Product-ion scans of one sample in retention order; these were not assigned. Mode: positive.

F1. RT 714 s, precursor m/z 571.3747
mz: 300.2885; 433.2386; 434.2358; 553.3600; 554.4868; 568.4293; 568.4838; 568.5572; 569.4424; 571.3779
rel. int.: 18; 32; 40; 13; 10; 13; 15; 10; 10; 100

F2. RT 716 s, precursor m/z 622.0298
mz: 87.0429; 117.0923; 309.9560; 601.4920; 618.4891; 619.3711; 619.4339; 619.4863; 620.4214; 622.0273
rel. int.: 10; 11; 10; 9; 10; 22; 13; 11; 9; 100

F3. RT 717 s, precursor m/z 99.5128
mz: 88.0036; 97.0096; 97.2966; 98.0081; 99.5115
rel. int.: 16; 100; 7; 14; 69

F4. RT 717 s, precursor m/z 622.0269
mz: 393.9689; 415.9729; 539.9963; 574.4424; 576.4374; 619.3660; 619.4895; 620.3578; 620.4045; 622.0286
rel. int.: 8; 7; 13; 7; 9; 33; 11; 10; 8; 100

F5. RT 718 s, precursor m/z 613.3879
mz: 145.0592; 237.2229; 257.0779; 294.2361; 399.2887; 423.3631; 508.4414; 592.3999; 611.3928; 613.3881
rel. int.: 5; 3; 5; 3; 5; 12; 4; 3; 9; 100

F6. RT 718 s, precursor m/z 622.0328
mz: 185.1349; 289.9437; 319.2240; 618.4811; 619.3578; 619.4565; 619.4926; 620.3707; 620.4876; 622.0282
rel. int.: 10; 10; 9; 12; 20; 20; 20; 23; 11; 100

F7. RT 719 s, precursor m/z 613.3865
mz: 145.0575; 237.2191; 266.2491; 294.2386; 381.2722; 399.2809; 423.3588; 595.4670; 610.4216; 613.3845
rel. int.: 10; 10; 7; 17; 7; 6; 8; 8; 8; 100

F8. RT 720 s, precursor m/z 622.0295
mz: 277.2167; 327.2965; 601.4797; 605.5106; 618.4786; 619.3634; 619.4765; 620.4302; 620.4847; 622.0300
rel. int.: 10; 8; 10; 9; 9; 37; 19; 9; 12; 100

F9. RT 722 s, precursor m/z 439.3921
mz: 133.1002; 137.1316; 163.1459; 175.1500; 203.1781; 215.1766; 219.1724; 233.1886; 421.3963; 439.3984
rel. int.: 26; 29; 25; 36; 21; 25; 31; 23; 23; 100

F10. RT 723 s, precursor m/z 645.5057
mz: 256.9525; 349.2746; 365.2634; 367.1978; 509.4555; 642.4046; 642.4717; 643.4515; 643.4865; 645.5065
rel. int.: 3; 3; 12; 3; 14; 3; 7; 8; 14; 100

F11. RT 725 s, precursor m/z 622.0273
mz: 290.9308; 327.2852; 619.3707; 619.4519; 619.4936; 619.5305; 620.3688; 620.4286; 620.4950; 622.0331
rel. int.: 21; 18; 32; 22; 25; 18; 19; 22; 37; 100

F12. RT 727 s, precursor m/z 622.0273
mz: 476.0096; 539.9945; 604.4310; 618.5200; 619.3257; 619.3720; 619.4444; 619.4977; 620.4631; 622.0284
rel. int.: 9; 10; 11; 17; 11; 48; 10; 18; 10; 100

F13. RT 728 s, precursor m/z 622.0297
mz: 117.0918; 159.1179; 337.2751; 603.4102; 618.5131; 619.3706; 619.4929; 620.3675; 620.4807; 622.0269
rel. int.: 14; 16; 13; 10; 36; 29; 30; 14; 10; 100

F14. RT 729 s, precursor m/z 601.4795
mz: 145.1081; 169.0817; 283.1543; 319.2197; 321.2371; 366.2662; 534.6576; 598.4568; 599.4641; 601.4776
rel. int.: 4; 4; 4; 6; 11; 5; 4; 6; 80; 100

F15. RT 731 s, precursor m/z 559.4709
mz: 107.0856; 109.1004; 116.0701; 117.0915; 137.1333; 233.1778; 279.2337; 556.3472; 556.4193; 559.4725
rel. int.: 14; 19; 15; 18; 17; 14; 15; 15; 16; 100

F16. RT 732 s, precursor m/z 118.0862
mz: 94.9412; 118.0859
rel. int.: 5; 100

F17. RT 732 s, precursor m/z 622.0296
mz: 275.2380; 303.2304; 321.2414; 540.0015; 583.4738; 618.4927; 619.3683; 619.4749; 620.5112; 622.0281
rel. int.: 12; 35; 14; 13; 11; 11; 22; 16; 12; 100

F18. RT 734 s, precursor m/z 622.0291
mz: 121.1003; 303.2320; 321.2455; 601.4891; 602.4896; 618.5161; 619.3661; 619.4193; 619.5003; 622.0266
rel. int.: 12; 12; 13; 12; 12; 12; 33; 12; 24; 100

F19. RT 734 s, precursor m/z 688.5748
mz: 256.2595; 266.2811; 284.2975; 508.5064; 509.5132; 526.5167; 527.5240; 548.4791; 685.5073; 688.5720
rel. int.: 13; 15; 14; 58; 27; 100; 22; 13; 15; 21

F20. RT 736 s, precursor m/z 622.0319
mz: 303.2327; 541.4762; 619.1172; 619.3773; 619.4634; 619.5146; 620.3783; 620.4324; 620.5119; 622.0286
rel. int.: 7; 7; 8; 26; 18; 13; 7; 8; 13; 100

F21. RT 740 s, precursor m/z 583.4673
mz: 177.9775; 235.1304; 264.2672; 296.2961; 300.2891; 550.5106; 568.5294; 580.4441; 581.4561; 583.4678
rel. int.: 9; 8; 7; 5; 6; 7; 13; 7; 16; 100

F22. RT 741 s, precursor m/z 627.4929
mz: 237.2200; 294.2418; 312.2548; 399.2843; 609.4916; 610.4833; 624.4629; 625.4257; 625.4809; 627.4986
rel. int.: 19; 50; 11; 15; 36; 19; 13; 10; 38; 100

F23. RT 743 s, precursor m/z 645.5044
mz: 213.9293; 254.9527; 334.2375; 349.1624; 472.3027; 509.4583; 613.4440; 628.4746; 643.4904; 645.5087
rel. int.: 5; 6; 6; 8; 6; 16; 9; 9; 20; 100

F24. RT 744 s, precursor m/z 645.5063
mz: 236.9503; 349.1739; 351.1831; 509.4597; 628.4722; 629.4745; 630.4528; 642.5051; 643.4910; 645.5056
rel. int.: 8; 13; 9; 8; 16; 15; 11; 10; 35; 100

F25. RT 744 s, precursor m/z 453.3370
mz: 87.0476; 127.0176; 155.0109; 183.0425; 187.0345; 212.0790; 235.1113; 236.0852; 451.3494; 453.3329
rel. int.: 8; 19; 13; 13; 26; 10; 8; 11; 10; 100

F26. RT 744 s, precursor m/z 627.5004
mz: 95.0834; 106.0517; 145.0621; 237.2190; 294.2428; 312.2537; 399.2846; 609.4867; 625.4780; 627.4963
rel. int.: 16; 17; 13; 29; 40; 13; 16; 22; 69; 100

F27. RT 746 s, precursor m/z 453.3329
mz: 115.9617; 116.9970; 155.0088; 183.0385; 187.0353; 240.2169; 295.8608; 335.3390; 434.4539; 453.3340
rel. int.: 6; 6; 16; 21; 23; 7; 9; 6; 9; 100

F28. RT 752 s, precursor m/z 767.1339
mz: 223.0620; 225.0439; 299.0578; 763.5931; 764.1796; 764.5259; 764.5695; 765.1714; 765.4970; 767.1351
rel. int.: 10; 8; 8; 9; 17; 7; 7; 9; 7; 100

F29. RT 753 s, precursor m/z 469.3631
mz: 201.1147; 202.1150; 207.0981; 216.1369; 217.1406; 244.2570; 466.5375; 467.3310; 467.5355; 469.3640
rel. int.: 52; 9; 13; 89; 11; 6; 46; 6; 13; 100

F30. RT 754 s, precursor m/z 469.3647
mz: 173.0757; 186.0923; 201.1157; 202.1152; 216.1375; 217.1416; 466.5352; 467.4958; 467.5343; 469.3645
rel. int.: 4; 6; 15; 4; 28; 7; 23; 5; 8; 100

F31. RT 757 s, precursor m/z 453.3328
mz: 85.0278; 174.0414; 183.0423; 187.0376; 189.0444; 205.0459; 428.3596; 451.3036; 451.3487; 453.3318
rel. int.: 7; 6; 5; 74; 5; 13; 5; 4; 6; 100

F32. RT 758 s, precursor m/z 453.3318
mz: 99.0812; 183.0453; 187.0355; 188.0399; 205.0493; 217.0354; 305.1281; 404.3734; 453.3325
rel. int.: 3; 4; 54; 4; 4; 3; 2; 3; 100

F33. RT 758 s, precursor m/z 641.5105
mz: 106.0504; 145.0597; 266.2461; 294.2420; 308.2609; 381.2753; 399.2872; 536.4579; 623.4979; 641.5023
rel. int.: 49; 69; 27; 100; 29; 37; 37; 27; 45; 89

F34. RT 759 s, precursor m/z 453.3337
mz: 98.9837; 127.0135; 183.0401; 187.0366; 188.0358; 205.0513; 400.1259; 431.7708; 437.3051; 453.3325
rel. int.: 4; 3; 10; 43; 5; 4; 3; 3; 3; 100

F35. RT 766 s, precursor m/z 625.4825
mz: 108.0907; 165.0911; 457.3196; 524.5034; 622.0297; 622.4528; 623.0457; 623.4598; 623.5099; 625.4808
rel. int.: 4; 4; 5; 5; 40; 8; 4; 7; 7; 100

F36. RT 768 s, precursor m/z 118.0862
mz: 112.9561; 118.0854
rel. int.: 3; 100

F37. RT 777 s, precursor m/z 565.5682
mz: 281.2910; 282.2783; 283.2823; 299.3037; 310.3118; 311.3152; 327.3364; 562.4443; 563.4518; 565.5624
rel. int.: 10; 100; 19; 22; 94; 22; 24; 54; 15; 92

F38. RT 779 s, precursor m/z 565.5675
mz: 281.2936; 282.2783; 283.2816; 299.3062; 309.3260; 310.3118; 311.3137; 327.3370; 562.4413; 565.5695
rel. int.: 17; 100; 28; 27; 12; 93; 15; 17; 30; 93

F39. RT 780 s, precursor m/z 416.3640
mz: 150.0665; 151.0748; 152.0810; 163.0733; 191.1071; 416.3638
rel. int.: 21; 61; 13; 3; 15; 100

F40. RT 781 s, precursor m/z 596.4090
mz: 204.1004; 205.1076; 310.3097; 322.1428; 348.1576; 512.3164; 513.3081; 593.5956; 594.6031; 596.4124
rel. int.: 66; 10; 39; 17; 18; 26; 10; 23; 21; 100

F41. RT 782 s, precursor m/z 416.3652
mz: 135.0758; 149.0999; 150.0674; 151.0750; 152.0789; 177.0929; 191.1047; 416.3644
rel. int.: 2; 4; 18; 55; 9; 3; 11; 100

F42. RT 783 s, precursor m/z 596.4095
mz: 204.0992; 310.3091; 311.3131; 322.1439; 323.1485; 334.1400; 348.1558; 512.3177; 593.5966; 596.4097
rel. int.: 75; 38; 13; 12; 14; 10; 10; 26; 24; 100

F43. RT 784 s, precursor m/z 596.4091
mz: 204.1024; 310.3086; 323.1502; 334.1459; 348.1596; 512.3162; 513.3233; 593.5938; 594.5977; 596.4111
rel. int.: 80; 30; 30; 13; 20; 28; 13; 22; 20; 100

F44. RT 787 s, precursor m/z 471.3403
mz: 104.9931; 107.9734; 149.0971; 218.1908; 417.7509; 428.4012; 449.3358; 468.3886; 469.3477; 471.3353
rel. int.: 11; 3; 4; 3; 4; 3; 4; 3; 4; 100

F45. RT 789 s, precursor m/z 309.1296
mz: 135.0180; 261.9596; 269.2971; 290.1791; 307.1931; 309.1340
rel. int.: 13; 14; 9; 9; 8; 100

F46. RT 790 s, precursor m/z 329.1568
mz: 134.9903; 153.0605; 180.1227; 235.9003; 237.2247; 245.8751; 281.9054; 288.8925; 311.2377; 329.1543
rel. int.: 10; 13; 16; 13; 10; 11; 17; 12; 14; 100

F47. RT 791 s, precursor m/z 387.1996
mz: 114.0947; 193.0893; 197.2066; 247.2398; 255.1057; 283.1599; 341.1860; 374.2265; 385.2598; 387.1974
rel. int.: 8; 10; 10; 13; 9; 10; 8; 11; 83; 100

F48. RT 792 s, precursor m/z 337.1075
mz: 128.1061; 147.1151; 156.9811; 222.0864; 294.0778; 299.0707; 309.1127; 335.1785; 335.2226; 337.1060
rel. int.: 9; 9; 9; 9; 15; 11; 9; 10; 40; 100

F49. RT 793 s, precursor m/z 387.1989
mz: 80.9514; 133.1051; 181.0799; 201.0826; 223.0618; 259.2373; 339.3462; 341.1961; 385.2579; 387.1993
rel. int.: 9; 9; 9; 8; 14; 10; 11; 12; 58; 100

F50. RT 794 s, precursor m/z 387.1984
mz: 85.0963; 117.9620; 176.1134; 208.1337; 280.2694; 338.9740; 339.3548; 341.1922; 385.2607; 387.1959
rel. int.: 5; 6; 6; 6; 6; 7; 6; 19; 42; 100

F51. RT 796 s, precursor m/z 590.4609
mz: 294.1101; 308.1230; 378.2067; 574.4284; 575.4318; 576.4401; 587.4904; 587.5485; 588.5490; 590.4554
rel. int.: 17; 10; 10; 14; 10; 17; 8; 92; 40; 100

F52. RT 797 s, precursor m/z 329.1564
mz: 213.0889; 222.8587; 235.8951; 245.8781; 262.8943; 281.8986; 282.9008; 327.1777; 327.2125; 329.1591
rel. int.: 10; 12; 11; 17; 11; 21; 12; 12; 11; 100

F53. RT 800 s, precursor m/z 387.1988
mz: 85.1019; 127.1454; 145.9540; 245.9595; 341.1836; 369.2573; 385.1495; 385.2543; 385.2970; 387.1974
rel. int.: 8; 6; 6; 5; 5; 6; 5; 49; 9; 100

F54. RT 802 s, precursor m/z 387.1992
mz: 154.8491; 178.8688; 198.1104; 341.1913; 342.7778; 384.2690; 385.2225; 385.2520; 385.3005; 387.1994
rel. int.: 8; 9; 5; 10; 5; 5; 17; 33; 9; 100

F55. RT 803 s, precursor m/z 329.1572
mz: 127.1167; 151.0283; 187.0914; 235.8925; 261.8915; 263.8887; 264.8963; 282.0484; 283.1474; 329.1562
rel. int.: 6; 7; 7; 7; 11; 17; 6; 7; 6; 100

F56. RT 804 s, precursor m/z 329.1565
mz: 118.9642; 150.1400; 195.0695; 232.8618; 253.9166; 263.8911; 280.9184; 281.9020; 311.3074; 329.1597
rel. int.: 7; 8; 7; 6; 9; 13; 8; 14; 6; 100

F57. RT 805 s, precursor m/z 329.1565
mz: 85.1058; 90.9840; 219.2149; 239.2356; 263.8853; 264.8955; 269.0739; 309.2161; 327.1838; 329.1548
rel. int.: 13; 19; 15; 34; 16; 13; 12; 13; 15; 100

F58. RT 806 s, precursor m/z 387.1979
mz: 116.0687; 207.1231; 212.0203; 284.2910; 304.9734; 328.0377; 339.3153; 341.1955; 385.2605; 387.2000
rel. int.: 6; 5; 5; 6; 5; 6; 5; 21; 29; 100

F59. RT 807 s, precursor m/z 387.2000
mz: 137.0473; 140.0687; 243.0605; 342.1440; 342.1947; 361.2842; 385.1813; 385.2585; 385.2898; 387.1967
rel. int.: 10; 10; 16; 9; 9; 9; 9; 46; 14; 100

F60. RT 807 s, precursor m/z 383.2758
mz: 105.0723; 135.1204; 153.1661; 161.1358; 172.1259; 195.1979; 216.0992; 237.1170; 338.3435; 383.2799
rel. int.: 10; 11; 12; 20; 12; 10; 12; 11; 17; 100

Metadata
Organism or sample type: Mus musculus
Acquired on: maXis
Preparation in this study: Tissue and biofluid extracts analysed by LC-MS/MS on a Bruker maXis qTOF; dilution series and pooled mixes included as quality controls.
Treatment: poly I:C, Streptococcus
Material: feces
Dataset: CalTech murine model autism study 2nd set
